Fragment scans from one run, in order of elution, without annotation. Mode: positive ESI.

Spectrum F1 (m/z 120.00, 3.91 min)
100.0791, 100
55.0546, 100
79.0591, 81
91.0594, 77
58.0290, 71
65.0387, 60
67.0544, 56
81.0773, 49
95.0535, 46
53.0389, 44
69.0700, 33
105.0460, 32
50.0155, 31
55.0182, 28
69.0336, 27
51.0233, 22
53.0026, 20
57.0338, 20
105.0712, 18
59.0494, 18
95.0899, 18
93.0742, 17
103.0566, 13
83.0567, 12
71.0492, 12
81.0409, 11
57.0702, 11
75.9971, 10

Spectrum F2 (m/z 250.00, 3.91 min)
57.0702, 100
91.0595, 74
69.0700, 73
55.0545, 63
95.0899, 59
83.0930, 54
81.0772, 48
65.0387, 47
79.0590, 44
115.0543, 43
67.0544, 42
71.0856, 41
95.0535, 38
75.0252, 37
97.1045, 36
105.0712, 35
109.1012, 35
225.0430, 34
128.0621, 31
119.0856, 29
53.0389, 29
107.0867, 29
149.0234, 28
105.0460, 27
93.0741, 26
174.9615, 25
121.1012, 24
139.0059, 24

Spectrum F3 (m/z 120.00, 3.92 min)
55.0546, 100
100.0791, 99
79.0591, 85
91.0594, 79
58.0290, 74
65.0387, 58
67.0544, 58
81.0773, 52
95.0535, 48
53.0389, 43
105.0460, 36
50.0155, 34
69.0700, 33
69.0336, 29
55.0182, 26
51.0233, 25
53.0026, 21
59.0494, 17
57.0338, 16
105.0712, 16
93.0741, 15
95.0899, 15
71.0492, 13
103.0566, 13
83.0567, 12
81.0409, 11
57.0702, 10
75.9972, 8

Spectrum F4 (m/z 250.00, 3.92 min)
57.0702, 100
69.0700, 76
91.0595, 71
55.0546, 69
83.0931, 55
95.0899, 54
81.0773, 50
65.0387, 50
71.0856, 44
115.0542, 43
79.0591, 42
95.0535, 37
67.0544, 36
105.0712, 36
109.1012, 36
53.0390, 33
75.0252, 32
128.0621, 31
97.1046, 27
225.0430, 27
93.0742, 26
119.0857, 26
121.1013, 25
107.0868, 24
149.0236, 24
85.1080, 24
51.0233, 24
174.9616, 23

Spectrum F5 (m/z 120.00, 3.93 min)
100.0792, 100
55.0546, 98
79.0591, 80
91.0595, 75
58.0290, 74
65.0388, 59
67.0544, 56
95.0535, 49
81.0773, 48
53.0390, 44
105.0460, 34
69.0700, 34
50.0155, 29
69.0336, 27
51.0233, 25
55.0182, 24
53.0026, 20
57.0338, 20
59.0494, 16
93.0742, 16
95.0899, 16
105.0711, 16
103.0567, 13
71.0492, 13
81.0409, 11
83.0567, 11
57.0702, 11
75.9973, 10

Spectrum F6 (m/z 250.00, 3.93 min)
57.0702, 100
55.0546, 79
91.0594, 78
69.0700, 76
83.0931, 62
95.0899, 60
115.0543, 57
81.0773, 52
75.0253, 52
71.0856, 49
79.0591, 49
65.0387, 48
67.0544, 45
95.0535, 44
109.1012, 40
105.0712, 37
225.0429, 33
53.0389, 33
128.0621, 33
119.0857, 31
97.1046, 30
149.0235, 30
93.0742, 29
174.9615, 28
105.0460, 28
139.0059, 26
121.1013, 26
107.0868, 25

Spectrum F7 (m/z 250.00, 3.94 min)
104.9935, 100
164.9205, 67
180.8944, 29
119.0190, 29
137.0295, 26
62.9819, 20
196.8684, 18
128.9535, 17
149.9720, 15
142.9386, 13
78.9605, 12
144.9275, 10
91.0595, 8
120.9663, 8
71.9403, 8
56.9651, 7
94.9339, 6
62.9293, 6
65.0387, 6
116.9859, 6
98.9787, 5
158.9125, 5
95.0535, 5
93.0742, 5
179.0405, 5
53.0389, 5
79.0590, 5
65.9257, 5

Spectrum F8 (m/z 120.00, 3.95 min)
58.0654, 100
59.0732, 69
118.0863, 49
100.0791, 46
101.0107, 42
60.0447, 42
63.9288, 41
106.9485, 40
90.9212, 31
58.0290, 28
91.9291, 27
65.9256, 23
55.0546, 20
73.0285, 18
67.0544, 18
91.0594, 17
67.9244, 16
62.9293, 15
79.0591, 15
69.0336, 13
63.0265, 13
81.0773, 12
96.0488, 11
56.9651, 11
95.0647, 11
53.0389, 11
95.0534, 11
98.9788, 10

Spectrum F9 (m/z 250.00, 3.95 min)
104.9936, 100
164.9205, 72
119.0190, 63
180.8945, 35
137.0295, 25
196.8684, 23
62.9819, 22
128.9535, 17
142.9387, 15
101.0107, 14
78.9605, 13
91.0594, 12
120.9663, 11
144.9276, 10
65.0387, 9
121.0165, 9
94.9339, 8
93.0741, 8
115.0543, 8
95.0535, 8
179.0405, 8
120.0195, 7
79.0590, 7
62.9292, 7
98.9787, 7
67.0544, 6
59.0494, 6
56.9651, 6

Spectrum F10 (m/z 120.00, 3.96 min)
58.0654, 100
59.0732, 63
100.0791, 55
118.0863, 43
60.0447, 42
101.0107, 37
106.9485, 35
58.0290, 34
90.9212, 30
63.9288, 27
55.0546, 24
91.9290, 24
73.0285, 17
67.0544, 15
91.0595, 15
65.9256, 14
63.0265, 14
79.0591, 14
69.0336, 13
81.0773, 12
88.9428, 11
55.0182, 11
53.0390, 10
62.9293, 10
67.9245, 10
96.0488, 10
95.0647, 10
65.0388, 10

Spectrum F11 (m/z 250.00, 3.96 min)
104.9936, 100
119.0190, 94
164.9206, 70
137.0296, 37
180.8945, 35
196.8684, 25
101.0107, 21
62.9819, 20
91.0595, 17
142.9387, 16
128.9535, 16
78.9605, 13
121.0166, 13
65.0387, 13
179.0405, 13
95.0535, 12
120.0195, 11
93.0741, 11
160.0455, 11
144.9276, 11
62.9293, 10
115.0543, 9
81.0773, 9
79.0591, 9
120.9663, 9
95.0898, 9
94.9339, 8
98.9787, 8

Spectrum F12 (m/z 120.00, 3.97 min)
58.0654, 100
100.0791, 74
59.0732, 66
60.0447, 59
118.0863, 52
101.0107, 42
58.0290, 37
106.9485, 35
90.9212, 31
91.9290, 31
63.9288, 28
55.0546, 28
67.0544, 21
73.0285, 20
79.0591, 18
91.0594, 18
75.9972, 17
69.0336, 15
63.0265, 15
65.9257, 15
81.0773, 15
53.0390, 15
65.0388, 14
96.0488, 13
88.9428, 13
95.0536, 12
55.0182, 10
67.9244, 10

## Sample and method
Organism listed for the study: Air samples (PM2.5)
Mass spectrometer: Q Exactive HF-X
Study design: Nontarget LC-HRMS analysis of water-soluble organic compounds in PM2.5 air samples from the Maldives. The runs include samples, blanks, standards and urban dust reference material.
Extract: water (water-soluble organic compounds)
Material: PM2.5 air particulate
Project: MCOH LC-Orbitrap HRMS ESI+ WSOC Dataset
Keywords: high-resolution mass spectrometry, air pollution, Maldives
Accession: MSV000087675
